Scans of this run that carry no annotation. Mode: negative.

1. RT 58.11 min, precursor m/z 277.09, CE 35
84.93:7 96.98:14 98.82:6 100.92:7 112.92:24 114.98:18 139.24:7 142.96:10 150.97:15 157.20:15 159.22:13 161.14:15 167.03:10 168.94:13 187.02:19 189.06:11 193.25:10 197.20:6 199.11:10 205.15:18 217.12:30 218.09:10 231.06:15 233.22:12 235.06:6 247.26:6 248.98:12 258.88:100

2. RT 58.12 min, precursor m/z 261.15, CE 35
217.11:2 225.14:3 243.12:100 245.31:2

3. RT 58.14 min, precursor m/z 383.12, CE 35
112.96:2 141.10:2 173.12:5 203.11:2 220.99:2 262.96:6 276.90:3 293.13:26 295.07:7 308.32:6 311.72:5 323.12:46 335.21:5 337.04:4 339.14:4 341.21:100 343.20:3 346.99:9 360.85:6 364.08:11 365.20:14

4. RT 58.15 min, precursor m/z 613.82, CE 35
227.07:9 297.29:8 321.12:9 326.34:8 341.27:6 341.98:15 391.73:28 431.23:17 451.18:12 455.29:7 512.16:7 515.43:23 517.47:22 523.11:27 525.16:13 533.20:10 536.82:4 553.29:22 555.80:7 567.22:24 568.74:12 569.44:5 577.75:26 595.25:100 596.42:22

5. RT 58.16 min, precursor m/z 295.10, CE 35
100.94:9 112.98:34 125.17:12 126.99:14 133.04:15 143.01:13 160.97:36 169.03:18 175.22:18 189.15:9 198.95:24 204.98:26 207.34:9 211.24:10 213.11:37 215.07:27 217.10:13 223.08:13 231.00:97 235.20:23 236.97:9 249.09:52 251.17:47 258.92:9 259.85:14 265.10:11 267.28:11 277.10:100

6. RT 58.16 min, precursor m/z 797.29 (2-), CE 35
426.68:5 446.74:26 466.72:6 489.73:6 499.30:7 507.84:15 617.36:16 623.03:7 646.16:14 667.47:9 674.26:9 695.02:8 706.94:7 716.29:100 717.05:32 722.12:10 728.69:20 731.25:25 736.52:21 743.31:13 753.11:31 766.95:37 770.31:17 779.18:13 779.90:64 863.26:5 918.38:12 1473.64:23

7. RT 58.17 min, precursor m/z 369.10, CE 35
184.03:2 206.84:3 258.35:2 275.31:6 279.22:2 297.05:2 323.13:100 325.27:3 333.16:10 341.28:6 350.32:5 351.32:24

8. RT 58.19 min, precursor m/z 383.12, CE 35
161.03:2 178.70:5 180.62:3 191.24:2 202.86:7 205.23:2 221.06:5 255.25:7 263.13:5 293.14:14 321.30:3 323.11:42 324.25:4 337.11:10 339.34:6 341.14:100 347.16:4 349.33:7 353.16:3 359.17:4 364.40:7 365.23:20 368.52:7 382.94:2

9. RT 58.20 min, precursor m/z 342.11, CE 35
101.04:11 112.78:7 114.07:8 118.90:17 129.75:6 143.06:7 179.02:86 179.97:56 185.02:9 186.05:7 199.05:7 243.47:11 246.10:9 262.27:8 271.16:7 279.36:8 282.24:6 296.09:8 297.42:18 298.03:30 299.00:9 300.20:14 305.19:12 306.21:12 311.62:13 323.41:100 324.21:13 326.03:8

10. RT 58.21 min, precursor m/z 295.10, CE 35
100.92:31 112.97:21 115.04:9 126.94:8 132.93:13 139.05:22 142.82:10 145.04:10 149.09:13 161.05:100 166.97:9 169.14:8 181.05:20 187.12:8 193.09:12 213.17:16 215.06:21 217.21:7 230.99:68 233.03:7 234.89:21 249.21:29 251.17:27 253.13:24 265.35:8 267.05:7 277.14:95 278.09:9

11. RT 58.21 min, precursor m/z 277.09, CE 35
96.82:6 115.05:18 124.90:6 126.87:6 131.07:7 139.07:10 143.03:9 145.07:15 147.24:5 160.93:11 177.09:7 187.07:45 189.19:6 206.93:4 208.97:12 211.19:9 217.02:15 218.99:4 220.13:5 233.08:33 235.19:14 247.12:10 249.18:12 256.85:9 258.52:51 259.14:100 262.67:8 272.99:5

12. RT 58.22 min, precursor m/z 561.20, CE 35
287.17:7 317.43:12 389.50:10 399.45:29 401.32:9 465.33:17 473.15:13 483.87:15 486.88:8 490.04:17 493.19:6 493.89:28 499.15:13 500.93:4 502.70:15 514.96:100 515.97:5 516.59:6 522.68:19 525.18:6 526.36:4 527.77:19 530.91:9 534.59:16 542.43:23 543.45:46 546.15:19

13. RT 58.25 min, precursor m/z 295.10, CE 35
96.87:11 112.91:16 118.92:19 127.06:17 130.93:10 142.84:30 148.79:10 151.13:11 157.04:11 161.03:14 163.06:13 175.25:33 192.96:10 199.12:14 212.98:91 215.16:47 216.98:13 223.19:10 231.10:100 234.94:35 237.25:10 249.05:44 251.34:17 258.98:11 260.02:11 266.69:42 277.10:92 280.56:10

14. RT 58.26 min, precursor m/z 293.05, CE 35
203.02:11 213.10:100 214.18:5 229.07:3 233.15:4 249.05:4 275.14:12

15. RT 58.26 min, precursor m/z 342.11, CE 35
100.83:26 113.07:5 120.06:12 143.99:26 144.84:6 153.94:7 161.01:11 178.94:58 179.96:53 198.77:14 203.85:5 209.20:11 228.09:7 254.12:4 264.36:10 272.56:7 281.22:10 281.90:8 295.85:6 297.12:16 298.62:19 299.46:7 305.41:8 306.18:22 314.27:6 323.25:100 324.32:23 325.27:29

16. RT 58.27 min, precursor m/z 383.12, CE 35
153.90:2 178.93:2 220.90:3 232.95:2 253.91:2 262.85:2 271.44:6 287.27:3 290.95:3 293.08:26 295.45:2 307.21:4 311.19:3 323.20:49 325.32:4 336.95:13 339.37:5 341.19:100 347.10:3 364.34:15 365.33:10

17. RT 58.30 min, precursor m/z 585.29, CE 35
335.23:100 380.68:2 489.13:3 527.97:6 529.75:3 539.01:8 541.44:2 549.04:2 562.49:2 567.19:4 569.92:2

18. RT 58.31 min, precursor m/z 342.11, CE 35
113.80:11 131.21:16 143.16:19 161.09:18 171.93:10 178.92:56 180.05:44 185.19:12 185.91:6 199.01:10 216.02:7 228.16:8 245.08:14 246.23:9 254.20:8 271.14:9 282.14:8 284.39:6 295.10:15 295.83:15 297.63:24 298.29:9 305.33:11 306.05:12 306.92:7 323.48:100 324.31:52 325.33:17

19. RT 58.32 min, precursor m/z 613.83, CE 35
184.95:16 388.25:9 417.19:11 443.20:9 470.30:8 497.31:14 500.45:29 507.02:7 509.66:6 515.79:17 517.28:15 518.16:10 528.79:9 529.46:14 539.78:7 551.21:6 553.97:12 567.43:6 568.42:8 569.65:11 576.46:20 577.53:30 581.24:35 585.36:35 595.21:100 596.18:34 597.09:13 613.48:25

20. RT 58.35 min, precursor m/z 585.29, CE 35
335.33:100 539.04:14 567.41:4

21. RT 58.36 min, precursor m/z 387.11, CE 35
341.14:100 351.06:4 369.20:12

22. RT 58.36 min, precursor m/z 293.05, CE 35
173.02:2 186.04:3 203.04:5 213.07:100 214.22:7 229.14:8 233.00:3 263.08:2 274.90:7

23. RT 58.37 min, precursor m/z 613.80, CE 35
331.07:42 338.73:31 348.42:23 375.34:48 386.46:41 424.44:26 427.22:18 428.11:13 433.18:47 485.53:14 493.61:21 501.28:42 506.05:47 511.16:29 523.27:14 554.12:28 560.34:44 565.32:17 568.06:46 570.48:18 572.36:32 577.35:15 590.36:62 591.69:31 595.07:68 595.97:66 596.83:100 598.03:24

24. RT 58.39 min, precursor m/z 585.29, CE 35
335.29:100 539.15:11

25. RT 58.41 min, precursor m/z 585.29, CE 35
335.29:100 336.31:34 539.18:17 540.16:2 567.42:3 568.17:2

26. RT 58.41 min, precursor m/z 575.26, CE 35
220.18:6 224.96:4 239.04:5 335.36:100 376.35:8 395.44:9 418.78:14 452.80:18 455.13:6 471.42:12 473.80:10 479.34:35 483.98:8 485.54:20 487.19:22 492.04:6 499.13:10 507.07:11 518.75:24 520.56:6 528.49:14 529.52:19 532.56:18 539.14:51 553.08:6 555.26:9 557.39:34 558.49:8

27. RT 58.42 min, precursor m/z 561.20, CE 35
259.17:9 336.35:30 343.35:17 399.10:27 420.10:13 424.55:14 454.41:9 455.05:15 465.81:10 470.68:16 471.31:17 473.00:20 474.03:23 475.08:30 478.18:30 494.15:15 515.07:100 516.50:10 517.33:30 523.47:12 525.25:34 526.22:11 527.49:24 529.40:33 542.78:68 546.46:9 552.85:27 561.00:39

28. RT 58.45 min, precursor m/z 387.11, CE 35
341.15:100 351.21:3 368.14:3 369.27:13

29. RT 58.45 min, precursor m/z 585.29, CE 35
335.29:100 336.28:44 537.42:2 539.14:14 540.15:4

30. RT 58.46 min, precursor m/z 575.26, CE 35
198.85:7 313.08:4 335.24:100 345.02:2 358.26:3 359.26:4 412.64:3 417.18:3 463.26:8 465.28:6 467.27:13 484.82:31 487.64:8 488.29:2 494.81:27 501.05:3 514.31:6 517.74:7 529.11:20 529.84:2 537.11:2 538.95:16 540.21:6 547.72:4 549.97:22 556.93:18 558.01:7 560.56:6

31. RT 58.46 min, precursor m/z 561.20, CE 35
167.30:9 243.39:12 266.28:26 313.59:9 341.20:19 420.09:14 433.46:13 434.96:6 462.44:5 465.44:7 471.03:30 489.52:6 493.29:25 494.02:12 514.45:38 515.09:19 515.99:23 517.62:40 520.89:8 523.18:8 524.86:7 525.94:76 542.94:100 543.69:33 552.94:62

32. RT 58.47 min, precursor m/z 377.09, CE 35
109.08:2 160.92:7 197.30:3 215.16:7 237.31:3 260.96:5 263.06:11 287.13:4 297.03:9 298.40:2 300.89:4 313.53:2 330.90:12 333.10:3 341.18:100 358.18:5 359.33:24 362.12:4

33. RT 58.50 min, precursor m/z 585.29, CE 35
335.26:100 336.33:28 378.26:2 539.09:19 540.31:8 567.79:6

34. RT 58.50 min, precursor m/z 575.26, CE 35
182.84:6 335.38:100 339.28:12 421.48:6 460.42:15 467.20:16 471.20:10 476.86:7 481.25:15 485.37:6 494.80:13 513.01:17 515.20:8 521.12:6 528.24:13 528.85:46 529.49:18 530.94:34 532.79:26 536.94:25 539.12:8 540.17:8 547.79:5 555.03:29 557.02:17 557.91:49 565.64:8

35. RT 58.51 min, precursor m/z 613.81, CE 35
205.05:13 263.19:6 330.96:25 343.29:16 383.06:22 395.33:19 406.37:20 459.31:6 467.22:20 484.52:10 498.21:12 517.25:20 542.09:18 552.64:10 565.26:10 567.16:35 568.18:12 568.84:12 569.69:32 577.18:15 578.10:11 582.18:43 588.93:48 591.88:22 594.97:54 596.07:100 610.94:9 613.91:17

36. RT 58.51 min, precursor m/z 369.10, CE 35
201.00:3 232.11:3 275.20:3 289.13:5 295.12:5 297.13:4 307.20:6 311.25:3 313.40:3 315.38:4 323.08:100 325.07:12 331.03:2 333.14:7 341.19:7 350.58:8 351.37:29

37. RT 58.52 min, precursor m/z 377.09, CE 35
161.00:3 179.04:7 215.00:15 232.80:2 259.31:3 261.78:3 263.11:5 269.34:2 277.34:3 304.43:4 314.13:3 331.23:16 332.46:5 333.09:6 341.26:100 343.46:7 348.36:3 358.34:7 359.22:18

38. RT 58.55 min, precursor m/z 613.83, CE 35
270.98:39 273.37:37 313.45:11 315.45:19 362.10:29 425.13:34 434.13:12 454.06:21 469.41:11 478.01:100 481.63:12 484.98:40 485.87:14 497.47:30 508.20:13 515.36:12 523.32:13 532.30:18 534.45:11 535.08:15 540.31:27 541.06:20 542.00:15 567.16:86 568.13:46 592.11:31 595.28:90 596.15:72

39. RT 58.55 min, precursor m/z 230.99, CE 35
74.92:6 86.74:10 99.02:17 112.96:14 127.05:7 131.04:7 136.63:5 147.11:6 151.21:4 154.76:10 157.07:10 159.00:55 161.07:29 169.07:22 171.16:44 172.03:26 185.22:36 187.21:25 188.03:16 194.83:16 201.19:13 203.05:59 204.93:8 211.33:5 213.12:87 216.12:100 230.96:16

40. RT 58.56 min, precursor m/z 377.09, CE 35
153.04:2 160.81:6 179.08:5 185.11:2 203.13:2 215.00:8 224.40:3 259.36:2 281.08:3 285.36:2 287.03:6 297.24:4 298.27:5 303.30:7 305.19:4 310.01:3 314.06:2 331.11:23 332.99:6 333.61:2 341.25:100 343.06:5 344.57:3 358.37:17 359.18:22 360.13:3 362.80:3 368.19:7

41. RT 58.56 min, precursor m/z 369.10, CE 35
171.03:2 193.25:3 275.38:4 301.07:3 309.21:2 313.38:2 323.13:100 324.99:3 333.24:8 341.34:3 350.28:8 351.34:35 353.19:5

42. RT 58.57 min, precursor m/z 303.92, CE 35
213.93:7 215.01:3 241.16:4 244.98:2 258.29:4 259.72:4 267.37:28 268.02:41 269.42:9 285.29:100 286.31:18 287.53:2

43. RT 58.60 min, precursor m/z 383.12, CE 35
140.75:2 172.91:2 203.02:5 293.19:11 299.26:5 303.06:5 323.23:49 337.23:11 339.27:4 341.13:100 345.34:3 346.57:4 348.29:3 364.24:3 365.17:6 379.22:2

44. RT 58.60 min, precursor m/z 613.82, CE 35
270.08:16 272.22:5 311.00:11 344.23:14 353.04:18 357.25:4 396.01:17 451.07:17 455.34:11 480.26:55 487.33:12 493.39:5 506.22:19 527.17:12 544.71:25 550.50:12 553.26:24 559.44:16 566.92:5 567.83:60 569.08:40 570.20:5 575.13:100 577.93:6 595.10:37 596.10:10 596.93:22

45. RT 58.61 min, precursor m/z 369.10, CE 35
275.30:3 297.10:2 307.21:4 323.18:100 325.27:7 333.15:12 340.80:3 351.24:28 355.06:2

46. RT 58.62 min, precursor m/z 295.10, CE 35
100.91:12 112.97:19 126.96:12 132.84:6 139.05:5 142.98:12 160.97:25 168.90:16 172.95:11 174.96:7 195.06:5 199.10:17 203.06:5 213.23:14 214.24:8 216.82:7 221.23:6 230.98:100 233.17:5 235.02:14 237.36:8 249.16:24 251.06:25 259.09:9 276.12:7 277.18:65 277.86:7 294.89:6

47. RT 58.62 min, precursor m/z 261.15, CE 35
217.06:3 243.12:100 245.33:2

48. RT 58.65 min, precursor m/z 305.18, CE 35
160.91:2 186.85:2 193.04:3 209.01:20 214.81:5 227.16:18 243.20:12 259.06:4 261.24:6 267.90:3 269.10:11 270.10:3 287.24:100

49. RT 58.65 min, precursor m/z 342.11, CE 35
100.91:15 101.80:7 112.92:11 119.08:6 144.18:10 160.88:20 179.00:100 179.99:72 184.07:16 198.18:11 212.42:9 220.14:7 227.31:7 245.82:10 268.01:6 274.08:10 278.17:11 296.06:27 297.21:28 298.13:10 299.35:9 303.84:10 306.10:20 313.25:13 323.43:55 324.21:37 325.51:8 342.26:12

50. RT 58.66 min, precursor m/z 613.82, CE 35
363.02:83 367.19:20 447.65:11 451.08:9 459.09:13 484.88:18 509.14:31 513.25:46 523.23:19 534.56:22 545.91:100 560.57:22 564.79:11 567.35:60 568.37:32 569.22:27 577.15:27 578.23:21 582.56:20 583.30:11 595.40:40 596.14:31 604.06:19

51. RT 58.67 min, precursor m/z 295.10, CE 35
85.02:6 100.81:7 112.83:16 114.98:7 118.93:14 127.07:17 139.07:9 139.85:9 140.92:11 144.91:6 160.25:7 161.06:61 169.02:9 175.04:19 181.04:9 213.19:22 215.13:8 216.85:11 224.07:7 231.07:100 233.19:7 235.06:15 251.07:33 259.91:11 268.20:8 275.23:9 277.19:55 295.44:7

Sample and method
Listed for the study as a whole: food metagenome, blank sample
MS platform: LTQ-FT (Thermo Fisher Scientific)
This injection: food: Lactic acid bacteria beverages; organism: food metagenome
Project: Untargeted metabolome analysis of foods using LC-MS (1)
